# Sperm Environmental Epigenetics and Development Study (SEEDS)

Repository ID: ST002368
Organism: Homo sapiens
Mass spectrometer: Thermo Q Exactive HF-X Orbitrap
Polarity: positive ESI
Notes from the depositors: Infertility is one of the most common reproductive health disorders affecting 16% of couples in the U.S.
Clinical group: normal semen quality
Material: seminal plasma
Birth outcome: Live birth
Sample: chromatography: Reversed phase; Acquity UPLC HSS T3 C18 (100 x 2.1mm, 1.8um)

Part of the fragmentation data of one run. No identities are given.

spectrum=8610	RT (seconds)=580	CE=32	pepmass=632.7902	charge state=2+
| m/z | Intensität % |
| :--- | :--- |
| 201.1236 | 100 |
| 1018.4374 | 19 |
| 110.0718 | 14 |
| 229.1175 | 14 |
| 442.2719 | 13 |
| 156.1016 | 12 |
| 129.1017 | 11 |
| 1019.4564 | 9 |
| 614.3627 | 9 |
| 88.0391 | 7 |
$$$$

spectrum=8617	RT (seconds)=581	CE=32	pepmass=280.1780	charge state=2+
| m/z | Intensität % |
| :--- | :--- |
| 280.1785 | 100 |
| 84.0808 | 48 |
| 431.2546 | 12 |
| 81.0703 | 6 |
| 316.2269 | 6 |
| 271.1734 | 5 |
| 67.0544 | 5 |
| 395.2333 | 4 |
| 85.0648 | 4 |
| 190.1585 | 4 |
$$$$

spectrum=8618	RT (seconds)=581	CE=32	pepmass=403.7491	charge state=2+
| m/z | Intensität % |
| :--- | :--- |
| 385.2017 | 100 |
| 74.0600 | 72 |
| 203.1031 | 65 |
| 576.3996 | 65 |
| 367.1907 | 57 |
| 297.1861 | 50 |
| 339.1944 | 49 |
| 349.1779 | 34 |
| 86.0966 | 34 |
| 315.1944 | 33 |
$$$$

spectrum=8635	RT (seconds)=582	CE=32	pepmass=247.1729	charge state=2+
| m/z | Intensität % |
| :--- | :--- |
| 247.1745 | 100 |
| 187.1462 | 35 |
| 184.9126 | 22 |
| 232.9266 | 20 |
| 233.0448 | 20 |
| 219.0269 | 17 |
| 131.0854 | 16 |
| 183.9130 | 16 |
| 218.9544 | 13 |
| 158.9274 | 13 |
$$$$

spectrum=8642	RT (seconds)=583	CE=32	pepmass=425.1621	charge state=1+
| m/z | Intensität % |
| :--- | :--- |
| 363.1252 | 100 |
| 407.1413 | 92 |
| 389.1383 | 48 |
| 345.1139 | 29 |
| 371.1313 | 27 |
| 185.0102 | 22 |
| 281.0677 | 17 |
| 203.0217 | 11 |
| 131.0002 | 10 |
| 361.1099 | 10 |
$$$$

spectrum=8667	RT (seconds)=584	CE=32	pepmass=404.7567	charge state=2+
| m/z | Intensität % |
| :--- | :--- |
| 387.1216 | 100 |
| 277.0512 | 91 |
| 74.0602 | 85 |
| 386.2056 | 81 |
| 578.4162 | 77 |
| 203.1024 | 65 |
| 368.1933 | 48 |
| 369.1130 | 46 |
| 84.0443 | 42 |
| 86.0965 | 35 |
$$$$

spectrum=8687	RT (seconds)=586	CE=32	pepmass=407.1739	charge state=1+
| m/z | Intensität % |
| :--- | :--- |
| 389.1422 | 100 |
| 371.1311 | 78 |
| 345.1150 | 64 |
| 363.1254 | 40 |
| 353.1212 | 22 |
| 327.1047 | 21 |
| 72.9372 | 11 |
| 213.0364 | 10 |
| 393.2114 | 9 |
| 225.0256 | 8 |
$$$$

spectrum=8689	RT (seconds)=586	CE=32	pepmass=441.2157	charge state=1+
| m/z | Intensität % |
| :--- | :--- |
| 409.1897 | 100 |
| 391.1789 | 53 |
| 347.1526 | 26 |
| 329.1417 | 15 |
| 427.2001 | 13 |
| 373.1689 | 13 |
| 355.1590 | 10 |
$$$$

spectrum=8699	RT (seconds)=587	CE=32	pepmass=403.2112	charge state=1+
| m/z | Intensität % |
| :--- | :--- |
| 385.2007 | 100 |
| 367.1907 | 94 |
| 339.1958 | 59 |
| 321.1847 | 55 |
| 349.1808 | 54 |
| 357.2071 | 38 |
| 297.1879 | 28 |
| 95.0856 | 26 |
| 81.0700 | 24 |
| 279.1811 | 24 |
$$$$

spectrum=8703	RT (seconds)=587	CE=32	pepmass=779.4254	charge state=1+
| m/z | Intensität % |
| :--- | :--- |
| 409.1896 | 100 |
| 391.1789 | 73 |
| 347.1528 | 47 |
| 329.1422 | 19 |
| 373.1683 | 18 |
| 779.4262 | 14 |
| 355.1580 | 12 |
| 427.2000 | 12 |
$$$$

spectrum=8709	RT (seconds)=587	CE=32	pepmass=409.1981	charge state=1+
| m/z | Intensität % |
| :--- | :--- |
| 391.1793 | 100 |
| 347.1530 | 45 |
| 329.1425 | 27 |
| 373.1685 | 23 |
| 355.1581 | 16 |
| 311.1315 | 8 |
| 337.1471 | 7 |
$$$$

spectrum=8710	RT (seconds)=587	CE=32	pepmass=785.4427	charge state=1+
| m/z | Intensität % |
| :--- | :--- |
| 415.2069 | 100 |
$$$$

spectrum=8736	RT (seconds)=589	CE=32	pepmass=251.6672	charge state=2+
| m/z | Intensität % |
| :--- | :--- |
| 251.6666 | 100 |
| 206.9790 | 36 |
| 242.6613 | 33 |
| 81.0695 | 31 |
| 195.1191 | 26 |
| 188.9700 | 25 |
| 236.9911 | 24 |
| 218.9794 | 21 |
| 84.0806 | 18 |
| 209.1316 | 17 |
$$$$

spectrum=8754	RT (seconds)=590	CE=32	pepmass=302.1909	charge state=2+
| m/z | Intensität % |
| :--- | :--- |
| 279.1895 | 100 |
| 302.1883 | 59 |
| 256.1846 | 41 |
| 270.0780 | 39 |
| 279.6866 | 30 |
| 287.8620 | 23 |
| 110.0707 | 22 |
| 274.8513 | 22 |
| 288.9261 | 20 |
| 288.0911 | 20 |
$$$$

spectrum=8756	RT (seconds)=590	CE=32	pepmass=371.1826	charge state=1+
| m/z | Intensität % |
| :--- | :--- |
| 371.1833 | 100 |
| 84.0816 | 1 |
| 310.9370 | 1 |
| 81.0701 | 1 |
| 311.0299 | 1 |
$$$$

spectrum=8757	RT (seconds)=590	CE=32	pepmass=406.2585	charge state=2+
| m/z | Intensität % |
| :--- | :--- |
| 406.2624 | 100 |
| 360.2558 | 15 |
| 388.1342 | 8 |
| 84.0806 | 7 |
| 388.2672 | 6 |
| 389.1584 | 6 |
| 374.2027 | 4 |
| 388.2336 | 4 |
| 268.0409 | 4 |
| 113.9412 | 3 |
$$$$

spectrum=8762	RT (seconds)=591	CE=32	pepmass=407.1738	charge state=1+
| m/z | Intensität % |
| :--- | :--- |
| 389.1473 | 100 |
| 371.1346 | 41 |
| 337.1398 | 30 |
| 363.1325 | 20 |
| 345.1256 | 20 |
| 319.1247 | 15 |
| 81.0690 | 13 |
| 72.9370 | 11 |
| 84.0798 | 9 |
| 361.2478 | 8 |
$$$$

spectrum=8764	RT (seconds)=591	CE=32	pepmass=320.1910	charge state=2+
| m/z | Intensität % |
| :--- | :--- |
| 297.1884 | 100 |
| 320.1915 | 79 |
| 274.1855 | 69 |
| 297.6897 | 36 |
| 274.6867 | 22 |
| 110.0713 | 13 |
| 265.1803 | 12 |
| 256.1749 | 6 |
| 131.0491 | 5 |
| 103.0543 | 5 |
$$$$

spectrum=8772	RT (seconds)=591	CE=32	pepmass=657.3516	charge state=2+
| m/z | Intensität % |
| :--- | :--- |
| 211.1806 | 100 |
| 112.1122 | 70 |
| 239.1764 | 56 |
| 903.4822 | 55 |
| 332.1921 | 46 |
| 255.1715 | 43 |
| 129.1022 | 39 |
| 1031.5431 | 38 |
| 261.1571 | 30 |
| 367.2328 | 27 |
$$$$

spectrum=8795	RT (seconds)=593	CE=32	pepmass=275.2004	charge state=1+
| m/z | Intensität % |
| :--- | :--- |
| 275.2030 | 100 |
| 147.1172 | 23 |
| 133.1015 | 19 |
| 119.0858 | 18 |
| 105.0701 | 13 |
| 91.0542 | 12 |
| 145.1015 | 10 |
| 159.1184 | 10 |
| 81.0704 | 10 |
| 131.0856 | 9 |
$$$$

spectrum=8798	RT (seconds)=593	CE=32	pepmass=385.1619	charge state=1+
| m/z | Intensität % |
| :--- | :--- |
| 385.1638 | 100 |
| 367.1870 | 7 |
| 339.2013 | 5 |
| 321.1848 | 5 |
| 81.0697 | 4 |
| 100.9352 | 3 |
| 329.8809 | 3 |
| 349.7366 | 3 |
| 339.9236 | 3 |
| 86.0969 | 3 |
$$$$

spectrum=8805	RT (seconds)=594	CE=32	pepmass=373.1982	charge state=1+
| m/z | Intensität % |
| :--- | :--- |
| 373.1984 | 100 |
| 355.1873 | 2 |
$$$$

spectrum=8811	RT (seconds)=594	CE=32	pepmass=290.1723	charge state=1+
| m/z | Intensität % |
| :--- | :--- |
| 290.1703 | 100 |
| 218.8679 | 5 |
| 272.1626 | 3 |
| 201.0547 | 3 |
| 72.9369 | 3 |
| 203.8804 | 2 |
| 258.0536 | 2 |
| 55.9347 | 2 |
| 84.9592 | 2 |
| 202.8721 | 2 |
$$$$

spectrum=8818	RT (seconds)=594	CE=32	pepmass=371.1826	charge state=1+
| m/z | Intensität % |
| :--- | :--- |
| 371.1824 | 100 |
| 84.0804 | 1 |
| 299.2013 | 1 |
| 335.2098 | 1 |
| 192.1077 | 1 |
$$$$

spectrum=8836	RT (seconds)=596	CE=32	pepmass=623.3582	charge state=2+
| m/z | Intensität % |
| :--- | :--- |
| 623.3570 | 100 |
| 201.1229 | 46 |
| 444.2853 | 39 |
| 86.0964 | 18 |
| 229.1207 | 10 |
| 110.0716 | 9 |
| 1017.5985 | 6 |
| 183.1138 | 6 |
| 445.2953 | 6 |
| 565.8486 | 4 |
$$$$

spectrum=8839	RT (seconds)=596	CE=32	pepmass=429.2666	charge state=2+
| m/z | Intensität % |
| :--- | :--- |
| 411.1490 | 100 |
| 397.1485 | 75 |
| 409.1319 | 38 |
| 415.1591 | 20 |
| 379.1330 | 16 |
| 353.1217 | 15 |
| 393.1382 | 13 |
| 361.1259 | 12 |
| 191.0013 | 12 |
| 427.1402 | 12 |
$$$$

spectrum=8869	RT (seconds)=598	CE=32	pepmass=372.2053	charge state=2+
| m/z | Intensität % |
| :--- | :--- |
| 391.1790 | 100 |
| 299.2003 | 17 |
| 392.1819 | 16 |
| 409.1916 | 15 |
| 317.2115 | 12 |
| 121.1011 | 8 |
| 95.0854 | 5 |
| 93.0696 | 5 |
$$$$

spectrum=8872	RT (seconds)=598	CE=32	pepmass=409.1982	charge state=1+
| m/z | Intensität % |
| :--- | :--- |
| 391.1788 | 100 |
| 373.1682 | 45 |
| 267.0908 | 18 |
| 355.1583 | 14 |
| 223.0644 | 14 |
| 347.1510 | 12 |
| 303.1600 | 11 |
| 249.0793 | 9 |
| 329.1395 | 9 |
| 225.0801 | 9 |
$$$$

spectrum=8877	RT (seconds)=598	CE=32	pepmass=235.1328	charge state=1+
| m/z | Intensität % |
| :--- | :--- |
| 235.1294 | 100 |
| 189.1274 | 44 |
| 217.1219 | 38 |
| 137.0598 | 36 |
| 171.1166 | 30 |
| 121.0649 | 28 |
| 107.0492 | 21 |
| 133.0651 | 21 |
| 93.0700 | 20 |
| 199.1115 | 18 |
$$$$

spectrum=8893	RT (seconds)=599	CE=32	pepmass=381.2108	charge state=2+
| m/z | Intensität % |
| :--- | :--- |
| 391.1790 | 100 |
| 281.1943 | 41 |
| 409.1888 | 40 |
| 299.1990 | 21 |
| 373.1709 | 19 |
| 317.2072 | 17 |
| 392.1802 | 16 |
| 280.1935 | 13 |
| 121.1013 | 12 |
| 363.1842 | 10 |
$$$$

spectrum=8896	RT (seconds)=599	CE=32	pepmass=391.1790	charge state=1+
| m/z | Intensität % |
| :--- | :--- |
| 377.1904 | 100 |
| 373.1806 | 82 |
| 149.0234 | 27 |
| 355.1540 | 16 |
| 347.1482 | 16 |
| 303.1670 | 15 |
| 329.1480 | 10 |
| 321.1747 | 10 |
| 223.0652 | 10 |
| 359.1866 | 9 |
$$$$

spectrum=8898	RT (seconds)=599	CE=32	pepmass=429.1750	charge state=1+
| m/z | Intensität % |
| :--- | :--- |
| 411.1470 | 100 |
| 397.1473 | 81 |
| 409.1320 | 39 |
| 367.1367 | 24 |
| 339.1546 | 21 |
| 353.1223 | 20 |
| 415.1586 | 19 |
| 379.1328 | 18 |
| 361.1262 | 16 |
| 191.0025 | 15 |
$$$$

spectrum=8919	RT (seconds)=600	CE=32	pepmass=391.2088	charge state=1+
| m/z | Intensität % |
| :--- | :--- |
| 391.2122 | 100 |
| 373.1564 | 5 |
| 373.1996 | 5 |
| 149.0238 | 4 |
| 355.1320 | 2 |
| 377.1978 | 1 |
| 353.1245 | 1 |
| 347.1405 | 1 |
| 329.1192 | 1 |
| 305.0986 | 1 |
$$$$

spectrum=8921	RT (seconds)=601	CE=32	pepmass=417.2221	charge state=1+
| m/z | Intensität % |
| :--- | :--- |
| 417.2222 | 100 |
| 355.1874 | 2 |
| 399.2161 | 2 |
| 373.2018 | 1 |
$$$$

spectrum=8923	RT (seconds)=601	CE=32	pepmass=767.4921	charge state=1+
| m/z | Intensität % |
| :--- | :--- |
| 395.2404 | 100 |
| 377.2285 | 8 |
$$$$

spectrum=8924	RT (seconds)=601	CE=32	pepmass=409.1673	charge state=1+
| m/z | Intensität % |
| :--- | :--- |
| 391.1617 | 100 |
| 373.1487 | 75 |
| 347.1322 | 43 |
| 365.1419 | 24 |
| 355.1383 | 20 |
| 329.1223 | 14 |
| 353.1197 | 10 |
| 395.2308 | 8 |
| 267.0904 | 8 |
| 305.0984 | 7 |
$$$$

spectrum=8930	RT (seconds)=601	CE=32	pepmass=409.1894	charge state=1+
| m/z | Intensität % |
| :--- | :--- |
| 391.1603 | 100 |
| 373.1479 | 87 |
| 347.1306 | 51 |
| 365.1411 | 26 |
| 355.1372 | 23 |
| 329.1200 | 17 |
| 353.1218 | 11 |
| 395.2323 | 9 |
| 305.1013 | 7 |
| 267.0856 | 6 |
$$$$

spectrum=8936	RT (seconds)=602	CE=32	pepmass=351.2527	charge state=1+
| m/z | Intensität % |
| :--- | :--- |
| 319.2268 | 100 |
| 301.2159 | 84 |
| 145.1017 | 34 |
| 283.2050 | 32 |
| 95.0856 | 29 |
| 315.1882 | 28 |
| 131.0857 | 23 |
| 81.0698 | 23 |
| 333.2060 | 22 |
| 297.1828 | 22 |
$$$$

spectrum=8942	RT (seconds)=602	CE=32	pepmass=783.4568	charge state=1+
| m/z | Intensität % |
| :--- | :--- |
| 411.2054 | 100 |
| 393.1948 | 77 |
| 349.1686 | 45 |
| 375.1835 | 19 |
| 331.1583 | 19 |
| 429.2170 | 18 |
| 783.4576 | 16 |
| 357.1732 | 15 |
| 765.4443 | 5 |
| 86.0968 | 5 |
$$$$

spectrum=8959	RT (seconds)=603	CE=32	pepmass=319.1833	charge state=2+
| m/z | Intensität % |
| :--- | :--- |
| 301.2159 | 100 |
| 261.1846 | 40 |
| 296.1802 | 31 |
| 145.1015 | 28 |
| 283.2048 | 25 |
| 131.0850 | 19 |
| 159.1170 | 19 |
| 273.1776 | 14 |
| 185.1322 | 14 |
| 171.1171 | 14 |
$$$$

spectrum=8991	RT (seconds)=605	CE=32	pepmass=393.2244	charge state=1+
| m/z | Intensität % |
| :--- | :--- |
| 393.2250 | 100 |
| 375.2151 | 6 |
$$$$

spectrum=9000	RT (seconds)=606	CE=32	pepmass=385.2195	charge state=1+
| m/z | Intensität % |
| :--- | :--- |
| 385.2192 | 100 |
| 339.1464 | 27 |
| 303.1262 | 18 |
| 321.1356 | 17 |
| 295.1219 | 16 |
| 357.1572 | 11 |
| 277.1099 | 11 |
| 313.1302 | 5 |
| 285.1159 | 4 |
| 56.9646 | 3 |
$$$$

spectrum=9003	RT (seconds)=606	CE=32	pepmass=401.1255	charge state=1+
| m/z | Intensität % |
| :--- | :--- |
| 311.0951 | 100 |
| 293.0852 | 90 |
| 319.1051 | 39 |
| 387.1496 | 36 |
| 355.1256 | 30 |
| 337.1120 | 29 |
| 339.0890 | 25 |
| 233.2016 | 20 |
| 301.0920 | 18 |
| 84.0804 | 17 |
$$$$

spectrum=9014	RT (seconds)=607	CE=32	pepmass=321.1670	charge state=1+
| m/z | Intensität % |
| :--- | :--- |
| 321.1702 | 100 |
| 114.0913 | 10 |
| 115.0960 | 5 |
| 303.1646 | 3 |
| 270.1786 | 3 |
$$$$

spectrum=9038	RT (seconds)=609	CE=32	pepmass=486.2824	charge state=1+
| m/z | Intensität % |
| :--- | :--- |
| 442.2910 | 100 |
| 486.2868 | 73 |
| 424.2810 | 46 |
| 326.2086 | 44 |
| 357.2032 | 24 |
| 370.1982 | 16 |
| 139.0728 | 14 |
| 339.1928 | 9 |
| 241.1193 | 7 |
| 468.2782 | 5 |
$$$$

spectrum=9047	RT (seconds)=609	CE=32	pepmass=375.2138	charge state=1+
| m/z | Intensität % |
| :--- | :--- |
| 375.2138 | 100 |
| 357.2083 | 4 |
| 70.0646 | 1 |
| 233.7977 | 1 |
| 186.0622 | 1 |
$$$$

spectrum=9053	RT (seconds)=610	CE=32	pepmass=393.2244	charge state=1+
| m/z | Intensität % |
| :--- | :--- |
| 393.2250 | 100 |
| 375.2148 | 8 |
$$$$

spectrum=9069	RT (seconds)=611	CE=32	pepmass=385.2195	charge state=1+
| m/z | Intensität % |
| :--- | :--- |
| 385.2195 | 100 |
| 367.1925 | 3 |
| 339.2007 | 2 |
| 353.1681 | 2 |
| 321.1837 | 2 |
| 81.0702 | 1 |
| 283.1334 | 1 |
| 367.0979 | 1 |
| 97.0645 | 1 |
| 110.0722 | 1 |
$$$$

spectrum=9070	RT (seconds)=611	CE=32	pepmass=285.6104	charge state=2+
| m/z | Intensität % |
| :--- | :--- |
| 248.5924 | 100 |
| 285.6097 | 41 |
| 136.9317 | 23 |
| 253.1425 | 23 |
| 378.2644 | 18 |
| 84.9595 | 18 |
| 154.9430 | 17 |
| 239.5867 | 16 |
| 172.9528 | 15 |
| 257.5978 | 14 |
$$$$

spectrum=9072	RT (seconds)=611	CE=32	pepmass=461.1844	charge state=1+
| m/z | Intensität % |
| :--- | :--- |
| 152.0568 | 100 |
| 373.1691 | 96 |
| 391.1799 | 72 |
| 417.1943 | 43 |
| 372.1906 | 32 |
| 407.1487 | 27 |
| 443.2074 | 26 |
| 153.0607 | 15 |
| 399.2062 | 14 |
| 355.1664 | 14 |
$$$$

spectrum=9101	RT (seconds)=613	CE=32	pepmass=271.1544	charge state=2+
| m/z | Intensität % |
| :--- | :--- |
| 271.1559 | 100 |
| 262.1490 | 59 |
| 60.0445 | 42 |
| 81.0698 | 36 |
| 106.0500 | 33 |
| 159.1167 | 24 |
| 408.2689 | 24 |
| 262.6530 | 21 |
| 145.1011 | 20 |
| 110.0715 | 19 |
$$$$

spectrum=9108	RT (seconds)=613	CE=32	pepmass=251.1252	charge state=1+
| m/z | Intensität % |
| :--- | :--- |
| 251.1257 | 100 |
| 206.9809 | 43 |
| 188.9697 | 34 |
| 236.9922 | 31 |
| 218.9794 | 22 |
| 173.0111 | 12 |
| 161.0104 | 10 |
| 192.9653 | 8 |
| 95.0853 | 8 |
| 174.9552 | 6 |
$$$$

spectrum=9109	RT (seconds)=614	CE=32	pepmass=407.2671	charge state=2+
| m/z | Intensität % |
| :--- | :--- |
| 389.1426 | 100 |
| 371.1334 | 54 |
| 81.0700 | 22 |
| 337.1310 | 18 |
| 319.1285 | 17 |
| 348.2405 | 17 |
| 375.2039 | 16 |
| 84.0807 | 15 |
| 380.2484 | 15 |
| 99.0808 | 13 |
$$$$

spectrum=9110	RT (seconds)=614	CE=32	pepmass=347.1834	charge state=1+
| m/z | Intensität % |
| :--- | :--- |
| 347.1823 | 100 |
| 329.1747 | 8 |
| 311.1656 | 4 |
| 315.1956 | 3 |
| 288.8750 | 2 |
$$$$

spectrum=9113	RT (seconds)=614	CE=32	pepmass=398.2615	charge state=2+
| m/z | Intensität % |
| :--- | :--- |
| 371.2487 | 100 |
| 84.0808 | 94 |
| 348.2439 | 92 |
| 81.0700 | 77 |
| 445.3113 | 69 |
| 380.2665 | 64 |
| 339.2359 | 56 |
| 463.3129 | 55 |
| 389.2550 | 54 |
| 299.2018 | 53 |
$$$$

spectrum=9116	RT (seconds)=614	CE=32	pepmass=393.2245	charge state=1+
| m/z | Intensität % |
| :--- | :--- |
| 393.2249 | 100 |
| 375.2143 | 3 |
$$$$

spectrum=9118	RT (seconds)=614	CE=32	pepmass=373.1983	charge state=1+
| m/z | Intensität % |
| :--- | :--- |
| 373.1985 | 100 |
| 355.1880 | 2 |
$$$$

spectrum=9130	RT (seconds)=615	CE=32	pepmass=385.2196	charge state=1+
| m/z | Intensität % |
| :--- | :--- |
| 385.2193 | 100 |
| 81.0698 | 2 |
| 353.1714 | 2 |
| 84.0805 | 2 |
| 367.2015 | 1 |
| 95.0858 | 1 |
| 265.2128 | 1 |
| 120.0815 | 1 |
| 175.1170 | 1 |
| 376.2228 | 1 |
$$$$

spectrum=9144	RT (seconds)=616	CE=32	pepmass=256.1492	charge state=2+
| m/z | Intensität % |
| :--- | :--- |
| 256.1458 | 100 |
| 247.1449 | 57 |
| 196.9208 | 48 |
| 233.1466 | 39 |
| 110.0712 | 34 |
| 156.0765 | 28 |
| 81.0694 | 26 |
| 224.1421 | 26 |
| 230.1545 | 24 |
| 241.9514 | 23 |
$$$$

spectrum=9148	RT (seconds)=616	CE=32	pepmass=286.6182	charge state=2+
| m/z | Intensität % |
| :--- | :--- |
| 249.6001 | 100 |
| 286.6187 | 38 |
| 250.1012 | 26 |
| 136.9314 | 20 |
| 203.0700 | 19 |
| 240.5949 | 16 |
| 154.9414 | 16 |
| 137.0600 | 11 |
| 380.2779 | 10 |
| 220.8847 | 10 |
$$$$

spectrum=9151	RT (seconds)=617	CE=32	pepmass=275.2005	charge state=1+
| m/z | Intensität % |
| :--- | :--- |
| 275.1996 | 100 |
| 119.0854 | 28 |
| 260.9006 | 27 |
| 147.1171 | 24 |
| 105.0701 | 22 |
| 133.1019 | 19 |
| 84.9596 | 18 |
| 159.1167 | 14 |
| 145.1008 | 13 |
| 229.0757 | 13 |
$$$$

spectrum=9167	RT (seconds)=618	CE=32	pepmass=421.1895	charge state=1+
| m/z | Intensität % |
| :--- | :--- |
| 389.1637 | 100 |
| 371.1531 | 52 |
| 291.0899 | 21 |
| 273.0799 | 13 |
| 407.1751 | 10 |
| 367.1928 | 6 |
$$$$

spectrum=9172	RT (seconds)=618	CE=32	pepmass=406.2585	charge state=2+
| m/z | Intensität % |
| :--- | :--- |
| 388.1277 | 100 |
| 306.1703 | 88 |
| 81.0701 | 43 |
| 374.1935 | 36 |
| 99.0801 | 31 |
| 260.1632 | 31 |
| 389.1328 | 28 |
| 379.2397 | 28 |
| 388.2464 | 22 |
| 207.1258 | 20 |
$$$$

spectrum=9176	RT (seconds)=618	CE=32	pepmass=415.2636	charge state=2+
| m/z | Intensität % |
| :--- | :--- |
| 81.0701 | 100 |
| 99.0804 | 82 |
| 377.1647 | 75 |
| 297.1078 | 59 |
| 84.0808 | 53 |
| 397.1948 | 52 |
| 356.2421 | 39 |
| 379.7497 | 34 |
| 379.2508 | 34 |
| 388.2462 | 30 |
$$$$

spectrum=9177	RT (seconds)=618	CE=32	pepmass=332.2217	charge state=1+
| m/z | Intensität % |
| :--- | :--- |
| 315.1953 | 100 |
| 332.2176 | 70 |
| 297.1844 | 31 |
| 81.0699 | 20 |
| 99.0803 | 16 |
| 213.1280 | 16 |
| 231.1391 | 15 |
| 279.1743 | 12 |
| 185.0965 | 12 |
| 199.1110 | 12 |
$$$$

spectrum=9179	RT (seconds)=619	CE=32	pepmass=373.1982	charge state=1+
| m/z | Intensität % |
| :--- | :--- |
| 373.1983 | 100 |
| 355.1874 | 2 |
$$$$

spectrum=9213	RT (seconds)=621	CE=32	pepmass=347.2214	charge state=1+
| m/z | Intensität % |
| :--- | :--- |
| 297.1849 | 100 |
| 315.1952 | 99 |
| 329.2116 | 63 |
| 279.1748 | 37 |
| 213.1278 | 31 |
| 145.1012 | 30 |
| 143.0856 | 28 |
| 81.0697 | 28 |
| 131.0856 | 26 |
| 185.0954 | 25 |
$$$$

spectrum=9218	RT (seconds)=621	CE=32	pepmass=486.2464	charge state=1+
| m/z | Intensität % |
| :--- | :--- |
| 442.2646 | 100 |
| 356.2190 | 23 |
| 424.2534 | 19 |
| 398.2700 | 18 |
| 357.2057 | 11 |
| 380.2570 | 6 |
| 152.0574 | 6 |
| 84.0808 | 5 |
| 477.3069 | 5 |
| 109.0256 | 5 |
$$$$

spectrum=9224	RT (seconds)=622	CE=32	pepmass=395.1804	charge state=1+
| m/z | Intensität % |
| :--- | :--- |
| 395.1837 | 100 |
| 377.1591 | 13 |
| 355.1918 | 2 |
| 279.0977 | 2 |
| 172.0478 | 1 |
| 116.9928 | 1 |
| 359.1613 | 1 |
| 77.9690 | 1 |
| 375.1705 | 1 |
$$$$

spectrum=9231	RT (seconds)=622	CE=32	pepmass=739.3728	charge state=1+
| m/z | Intensität % |
| :--- | :--- |
| 389.1633 | 100 |
| 371.1528 | 34 |
| 739.3728 | 10 |
| 247.0637 | 7 |
| 265.0745 | 6 |
| 353.1424 | 6 |
$$$$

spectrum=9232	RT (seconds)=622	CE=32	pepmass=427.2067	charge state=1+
| m/z | Intensität % |
| :--- | :--- |
| 427.2079 | 100 |
| 395.1866 | 62 |
| 377.1788 | 19 |
| 409.1494 | 15 |
| 359.1047 | 6 |
| 413.1399 | 4 |
| 341.1031 | 3 |
| 112.1125 | 3 |
| 84.0810 | 3 |
$$$$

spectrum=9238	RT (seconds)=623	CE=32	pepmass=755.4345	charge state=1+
| m/z | Intensität % |
| :--- | :--- |
| 387.1250 | 100 |
| 405.1322 | 41 |
| 369.1148 | 17 |
| 263.0362 | 9 |
| 388.1284 | 9 |
| 386.1212 | 9 |
| 281.0469 | 6 |
$$$$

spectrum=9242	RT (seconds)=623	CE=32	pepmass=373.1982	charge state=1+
| m/z | Intensität % |
| :--- | :--- |
| 373.1981 | 100 |
| 355.1863 | 3 |
$$$$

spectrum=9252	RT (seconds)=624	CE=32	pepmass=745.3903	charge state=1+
| m/z | Intensität % |
| :--- | :--- |
| 395.1829 | 100 |
| 377.1744 | 13 |
| 689.3636 | 9 |
$$$$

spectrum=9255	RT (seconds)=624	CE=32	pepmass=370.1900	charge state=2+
| m/z | Intensität % |
| :--- | :--- |
| 389.1635 | 100 |
| 315.1950 | 35 |
| 297.1861 | 34 |
| 353.1390 | 23 |
| 372.1553 | 21 |
| 213.1283 | 17 |
| 390.1673 | 15 |
| 81.0697 | 8 |
| 279.1740 | 8 |
| 333.2066 | 8 |
$$$$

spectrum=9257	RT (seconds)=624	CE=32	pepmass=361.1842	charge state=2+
| m/z | Intensität % |
| :--- | :--- |
| 371.1525 | 100 |
| 389.1631 | 37 |
| 297.1855 | 21 |
| 315.1946 | 18 |
| 372.1544 | 17 |
| 353.1423 | 17 |
| 213.1262 | 14 |
| 163.1117 | 11 |
| 329.1012 | 9 |
| 334.1673 | 9 |
$$$$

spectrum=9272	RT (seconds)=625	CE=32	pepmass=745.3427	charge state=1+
| m/z | Intensität % |
| :--- | :--- |
| 395.1823 | 100 |
| 377.1743 | 8 |
| 689.3619 | 5 |
$$$$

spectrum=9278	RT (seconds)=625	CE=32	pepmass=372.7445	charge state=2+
| m/z | Intensität % |
| :--- | :--- |
| 355.1877 | 100 |
| 93.2933 | 48 |
| 93.3048 | 37 |
| 391.7492 | 23 |
| 457.2618 | 22 |
$$$$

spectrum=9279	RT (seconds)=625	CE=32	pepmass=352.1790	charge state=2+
| m/z | Intensität % |
| :--- | :--- |
| 316.1986 | 100 |
| 334.2101 | 58 |
| 298.1888 | 49 |
| 99.0805 | 48 |
| 81.0699 | 39 |
| 218.1263 | 34 |
| 100.0836 | 24 |
| 200.1159 | 19 |
| 280.1793 | 18 |
| 214.1325 | 15 |
$$$$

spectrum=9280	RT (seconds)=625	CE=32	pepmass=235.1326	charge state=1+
| m/z | Intensität % |
| :--- | :--- |
| 217.1224 | 100 |
| 199.1121 | 43 |
| 133.0648 | 30 |
| 193.1009 | 22 |
| 157.1012 | 20 |
| 181.1022 | 18 |
| 189.1280 | 15 |
| 171.1163 | 12 |
| 207.1169 | 10 |
| 220.9852 | 10 |
$$$$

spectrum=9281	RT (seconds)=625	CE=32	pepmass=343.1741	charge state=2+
| m/z | Intensität % |
| :--- | :--- |
| 371.1535 | 100 |
| 353.1428 | 39 |
| 297.1858 | 28 |
| 81.0699 | 23 |
| 389.1617 | 23 |
| 325.2182 | 20 |
| 213.1270 | 18 |
| 302.7902 | 16 |
| 372.1574 | 16 |
| 99.0802 | 12 |
$$$$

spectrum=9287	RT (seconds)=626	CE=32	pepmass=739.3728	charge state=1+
| m/z | Intensität % |
| :--- | :--- |
| 389.1635 | 100 |
| 371.1528 | 37 |
| 739.3726 | 18 |
| 273.0793 | 13 |
| 291.0904 | 12 |
| 353.1422 | 7 |
| 247.0636 | 6 |
$$$$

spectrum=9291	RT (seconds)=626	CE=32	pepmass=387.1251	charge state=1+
| m/z | Intensität % |
| :--- | :--- |
| 387.1240 | 100 |
| 369.1143 | 19 |
| 373.1876 | 10 |
| 204.9941 | 9 |
| 315.1034 | 7 |
| 271.0809 | 7 |
| 269.0613 | 6 |
| 267.0444 | 5 |
| 220.9881 | 5 |
| 72.9370 | 4 |
$$$$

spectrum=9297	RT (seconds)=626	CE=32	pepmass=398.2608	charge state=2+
| m/z | Intensität % |
| :--- | :--- |
| 463.3150 | 100 |
| 363.2279 | 71 |
| 81.0700 | 58 |
| 299.2006 | 42 |
| 297.1836 | 40 |
| 99.0805 | 39 |
| 461.2964 | 38 |
| 84.0809 | 32 |
| 318.2054 | 30 |
| 380.2593 | 30 |
$$$$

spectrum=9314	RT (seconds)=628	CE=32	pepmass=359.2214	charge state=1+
| m/z | Intensität % |
| :--- | :--- |
| 359.2243 | 100 |
| 341.2126 | 60 |
| 323.2018 | 40 |
| 305.1935 | 14 |
| 313.2162 | 12 |
| 143.0862 | 12 |
| 131.0862 | 11 |
| 287.1979 | 11 |
| 95.0857 | 11 |
| 81.0700 | 11 |
$$$$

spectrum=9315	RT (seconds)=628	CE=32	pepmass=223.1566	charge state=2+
| m/z | Intensität % |
| :--- | :--- |
| 225.0430 | 100 |
| 227.0222 | 10 |
| 214.1517 | 9 |
| 207.0322 | 7 |
$$$$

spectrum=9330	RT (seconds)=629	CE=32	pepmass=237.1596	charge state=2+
| m/z | Intensität % |
| :--- | :--- |
| 228.1546 | 100 |
| 223.0636 | 92 |
| 244.2064 | 34 |
| 114.1029 | 32 |
| 207.0683 | 31 |
| 81.0700 | 28 |
| 228.6553 | 25 |
| 87.0785 | 15 |
| 193.1144 | 14 |
| 186.1255 | 14 |
$$$$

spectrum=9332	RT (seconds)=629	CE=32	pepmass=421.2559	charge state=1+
| m/z | Intensität % |
| :--- | :--- |
| 421.2598 | 100 |
| 403.2542 | 16 |
| 389.1635 | 7 |
| 291.0906 | 4 |
| 371.1551 | 4 |
| 273.0792 | 3 |
| 385.2033 | 2 |
| 367.1908 | 2 |
| 69.0701 | 1 |
| 359.2210 | 1 |
$$$$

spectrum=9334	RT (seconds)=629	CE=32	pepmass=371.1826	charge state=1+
| m/z | Intensität % |
| :--- | :--- |
| 371.1824 | 100 |
| 353.1742 | 6 |
| 84.0803 | 1 |
| 335.2587 | 1 |
| 299.2783 | 1 |
| 203.1080 | 1 |
| 56.0362 | 1 |
$$$$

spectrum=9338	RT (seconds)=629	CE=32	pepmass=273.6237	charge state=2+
| m/z | Intensität % |
| :--- | :--- |
| 241.5979 | 100 |
| 259.0622 | 56 |
| 250.6022 | 44 |
| 291.0908 | 27 |
| 220.8844 | 26 |
| 258.9019 | 24 |
| 227.6012 | 23 |
| 218.8664 | 20 |
| 232.5925 | 20 |
| 242.0992 | 18 |
$$$$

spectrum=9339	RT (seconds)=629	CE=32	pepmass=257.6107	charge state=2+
| m/z | Intensität % |
| :--- | :--- |
| 243.0907 | 100 |
| 241.5980 | 64 |
| 242.9297 | 35 |
| 225.0797 | 28 |
| 250.6038 | 23 |
| 227.6018 | 16 |
| 261.1012 | 14 |
| 242.0980 | 12 |
| 244.0956 | 10 |
| 84.9596 | 10 |
$$$$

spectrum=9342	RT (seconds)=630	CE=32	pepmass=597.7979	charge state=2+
| m/z | Intensität % |
| :--- | :--- |
| 86.0965 | 100 |
| 201.1241 | 58 |
| 132.1018 | 42 |
| 120.0808 | 36 |
| 110.0708 | 24 |
| 84.0442 | 22 |
| 229.1192 | 21 |
| 102.0546 | 10 |
| 84.0810 | 10 |
| 265.0375 | 9 |
$$$$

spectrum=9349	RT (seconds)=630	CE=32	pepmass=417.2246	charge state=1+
| m/z | Intensität % |
| :--- | :--- |
| 417.2247 | 100 |
| 84.0808 | 9 |
| 81.0698 | 8 |
| 339.7399 | 6 |
| 399.2214 | 6 |
| 389.7490 | 5 |
| 348.7447 | 5 |
| 51.0579 | 4 |
$$$$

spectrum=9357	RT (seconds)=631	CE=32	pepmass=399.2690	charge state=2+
| m/z | Intensität % |
| :--- | :--- |
| 81.0700 | 100 |
| 365.2445 | 82 |
| 390.2636 | 79 |
| 463.3156 | 78 |
| 299.2001 | 67 |
| 381.2576 | 52 |
| 99.0805 | 52 |
| 84.0809 | 39 |
| 481.3218 | 33 |
| 320.2227 | 32 |
$$$$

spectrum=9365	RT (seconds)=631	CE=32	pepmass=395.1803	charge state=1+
| m/z | Intensität % |
| :--- | :--- |
| 395.1815 | 100 |
| 363.1483 | 17 |
| 295.1722 | 11 |
| 345.1380 | 7 |
| 377.1541 | 5 |
| 294.1682 | 5 |
| 249.1656 | 5 |
| 377.2523 | 3 |
| 248.1669 | 3 |
| 381.1623 | 3 |
$$$$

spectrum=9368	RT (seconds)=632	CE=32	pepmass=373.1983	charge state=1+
| m/z | Intensität % |
| :--- | :--- |
| 373.1987 | 100 |
| 355.1877 | 3 |
$$$$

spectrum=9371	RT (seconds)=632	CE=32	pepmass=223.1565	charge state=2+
| m/z | Intensität % |
| :--- | :--- |
| 225.0431 | 100 |
| 214.1519 | 18 |
| 207.0327 | 11 |
| 227.0221 | 9 |
| 84.0807 | 6 |
| 209.0117 | 4 |
| 214.6525 | 4 |
$$$$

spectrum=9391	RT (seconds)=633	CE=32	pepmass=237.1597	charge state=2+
| m/z | Intensität % |
| :--- | :--- |
| 223.0632 | 100 |
| 228.1550 | 90 |
| 244.2062 | 60 |
| 81.0700 | 53 |
| 114.1025 | 46 |
| 207.0688 | 37 |
| 73.0467 | 19 |
| 228.6544 | 18 |
| 138.5826 | 18 |
| 87.0785 | 17 |
$$$$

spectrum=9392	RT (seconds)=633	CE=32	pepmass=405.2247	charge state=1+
| m/z | Intensität % |
| :--- | :--- |
| 405.2278 | 100 |
| 387.1287 | 10 |
| 373.1788 | 7 |
| 391.1780 | 6 |
| 387.2204 | 4 |
| 70.0654 | 2 |
| 369.2072 | 1 |
| 351.1947 | 1 |
| 355.1746 | 1 |
| 315.1067 | 1 |
$$$$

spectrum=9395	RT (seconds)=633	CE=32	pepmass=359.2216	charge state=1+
| m/z | Intensität % |
| :--- | :--- |
| 359.2266 | 100 |
| 341.2115 | 79 |
| 323.2006 | 54 |
| 135.0806 | 28 |
| 93.0701 | 26 |
| 131.0860 | 23 |
| 81.0700 | 22 |
| 105.0701 | 21 |
| 95.0857 | 19 |
| 145.1015 | 19 |
$$$$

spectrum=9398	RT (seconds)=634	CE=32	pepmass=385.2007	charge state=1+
| m/z | Intensität % |
| :--- | :--- |
| 367.1902 | 100 |
| 283.1330 | 82 |
| 385.2039 | 61 |
| 349.1794 | 58 |
| 69.0700 | 32 |
| 253.1221 | 31 |
| 321.1854 | 24 |
| 271.1331 | 23 |
| 317.2114 | 21 |
| 81.0699 | 21 |
$$$$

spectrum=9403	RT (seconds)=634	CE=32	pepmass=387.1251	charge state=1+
| m/z | Intensität % |
| :--- | :--- |
| 355.1879 | 100 |
| 387.1263 | 68 |
| 369.2015 | 19 |
| 351.1924 | 13 |
| 373.1818 | 9 |
| 369.1137 | 9 |
| 323.1993 | 8 |
| 329.0832 | 8 |
| 285.1393 | 7 |
| 204.9943 | 6 |
$$$$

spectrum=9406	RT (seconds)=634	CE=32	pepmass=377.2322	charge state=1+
| m/z | Intensität % |
| :--- | :--- |
| 341.2120 | 100 |
| 359.2223 | 82 |
| 323.2018 | 78 |
| 95.0855 | 50 |
| 81.0701 | 50 |
| 93.0700 | 49 |
| 145.1013 | 43 |
| 169.1004 | 40 |
| 131.0855 | 40 |
| 119.0855 | 39 |
$$$$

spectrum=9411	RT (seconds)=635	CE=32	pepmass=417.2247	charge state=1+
| m/z | Intensität % |
| :--- | :--- |
| 417.2251 | 100 |
| 399.2145 | 5 |
$$$$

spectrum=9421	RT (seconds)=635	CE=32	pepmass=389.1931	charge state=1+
| m/z | Intensität % |
| :--- | :--- |
| 371.1520 | 100 |
| 265.0749 | 16 |
| 247.0638 | 16 |
| 353.1425 | 10 |
| 313.1114 | 10 |
| 331.1227 | 8 |
| 197.0487 | 7 |
| 183.0342 | 6 |
| 56.9651 | 5 |
| 179.0378 | 5 |
$$$$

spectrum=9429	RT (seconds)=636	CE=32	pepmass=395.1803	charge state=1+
| m/z | Intensität % |
| :--- | :--- |
| 395.1758 | 100 |
| 377.1681 | 11 |
| 295.1726 | 4 |
| 294.1714 | 2 |
| 249.1668 | 2 |
| 355.1862 | 2 |
| 172.0461 | 1 |
| 345.1142 | 1 |
| 248.1630 | 1 |
| 116.9927 | 1 |
$$$$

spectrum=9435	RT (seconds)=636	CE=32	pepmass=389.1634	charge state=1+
| m/z | Intensität % |
| :--- | :--- |
| 371.1467 | 100 |
| 375.2023 | 16 |
| 265.0748 | 11 |
| 353.1391 | 10 |
| 357.1908 | 9 |
| 247.0632 | 9 |
| 331.1209 | 7 |
| 313.1099 | 6 |
| 229.0312 | 6 |
| 329.0922 | 5 |
$$$$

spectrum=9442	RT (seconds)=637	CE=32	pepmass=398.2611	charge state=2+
| m/z | Intensität % |
| :--- | :--- |
| 463.3193 | 100 |
| 380.1747 | 71 |
| 81.0701 | 64 |
| 84.0808 | 63 |
| 297.1849 | 47 |
| 363.2305 | 41 |
| 371.2508 | 37 |
| 366.1671 | 33 |
| 389.2567 | 29 |
| 445.3047 | 29 |
$$$$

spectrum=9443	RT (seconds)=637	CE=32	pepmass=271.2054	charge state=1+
| m/z | Intensität % |
| :--- | :--- |
| 159.1175 | 100 |
| 201.1275 | 80 |
| 211.1484 | 40 |
| 131.0858 | 37 |
| 117.0700 | 35 |
| 145.1017 | 33 |
| 81.0699 | 32 |
| 157.1015 | 26 |
| 105.0700 | 23 |
| 183.1174 | 22 |
$$$$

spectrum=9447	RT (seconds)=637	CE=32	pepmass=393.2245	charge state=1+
| m/z | Intensität % |
| :--- | :--- |
| 375.1740 | 100 |
| 391.1191 | 65 |
| 293.1577 | 49 |
| 191.0019 | 29 |
| 213.0224 | 28 |
| 339.0891 | 28 |
| 279.0695 | 24 |
| 176.9864 | 23 |
| 225.0218 | 23 |
| 165.0783 | 23 |
$$$$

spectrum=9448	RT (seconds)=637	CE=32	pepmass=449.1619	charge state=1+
| m/z | Intensität % |
| :--- | :--- |
| 431.1507 | 100 |
| 391.1739 | 66 |
| 413.1505 | 65 |
| 402.3049 | 45 |
| 389.1622 | 43 |
| 373.1672 | 34 |
| 385.1337 | 32 |
| 417.1323 | 25 |
| 395.1367 | 21 |
| 371.1472 | 21 |
$$$$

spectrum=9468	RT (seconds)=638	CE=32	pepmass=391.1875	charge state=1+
| m/z | Intensität % |
| :--- | :--- |
| 373.1686 | 100 |
| 355.1585 | 19 |
| 331.1217 | 10 |
| 389.1261 | 8 |
| 349.1351 | 4 |
$$$$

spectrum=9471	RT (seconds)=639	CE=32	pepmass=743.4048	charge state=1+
| m/z | Intensität % |
| :--- | :--- |
| 391.1790 | 100 |
| 373.1684 | 57 |
| 743.4048 | 32 |
| 355.1582 | 11 |
| 409.1898 | 9 |
| 331.1217 | 5 |
$$$$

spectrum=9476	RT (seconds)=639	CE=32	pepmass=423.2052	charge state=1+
| m/z | Intensität % |
| :--- | :--- |
| 391.1794 | 100 |
| 373.1686 | 50 |
| 409.1898 | 12 |
| 355.1577 | 9 |
| 331.1223 | 4 |
$$$$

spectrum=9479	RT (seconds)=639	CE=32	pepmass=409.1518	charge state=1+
| m/z | Intensität % |
| :--- | :--- |
| 391.1732 | 100 |
| 373.1693 | 34 |
| 389.1253 | 32 |
| 395.1761 | 14 |
| 211.0254 | 12 |
| 189.0059 | 11 |
| 377.1924 | 11 |
| 277.0706 | 10 |
| 187.0273 | 9 |
| 311.0793 | 9 |
$$$$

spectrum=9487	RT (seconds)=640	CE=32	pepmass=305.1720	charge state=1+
| m/z | Intensität % |
| :--- | :--- |
| 305.1675 | 100 |
| 218.8687 | 15 |
| 220.8825 | 12 |
| 202.8739 | 9 |
| 211.0269 | 6 |
| 67.9348 | 4 |
| 201.8671 | 3 |
| 290.9602 | 3 |
| 219.8740 | 2 |
| 203.8813 | 2 |
$$$$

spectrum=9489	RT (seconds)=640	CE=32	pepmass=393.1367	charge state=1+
| m/z | Intensität % |
| :--- | :--- |
| 393.1377 | 100 |
| 375.1730 | 69 |
| 391.1173 | 58 |
| 189.0233 | 26 |
| 292.1526 | 26 |
| 191.0016 | 25 |
| 293.1580 | 25 |
| 213.0212 | 22 |
| 307.1023 | 20 |
| 279.0658 | 19 |
$$$$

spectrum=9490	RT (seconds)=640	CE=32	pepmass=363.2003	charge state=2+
| m/z | Intensität % |
| :--- | :--- |
| 391.1796 | 100 |
| 373.1687 | 41 |
| 299.2023 | 41 |
| 317.2136 | 36 |
| 345.1290 | 16 |
| 349.1089 | 16 |
| 331.1120 | 14 |
| 392.1806 | 14 |
| 381.1625 | 10 |
| 301.1073 | 10 |
$$$$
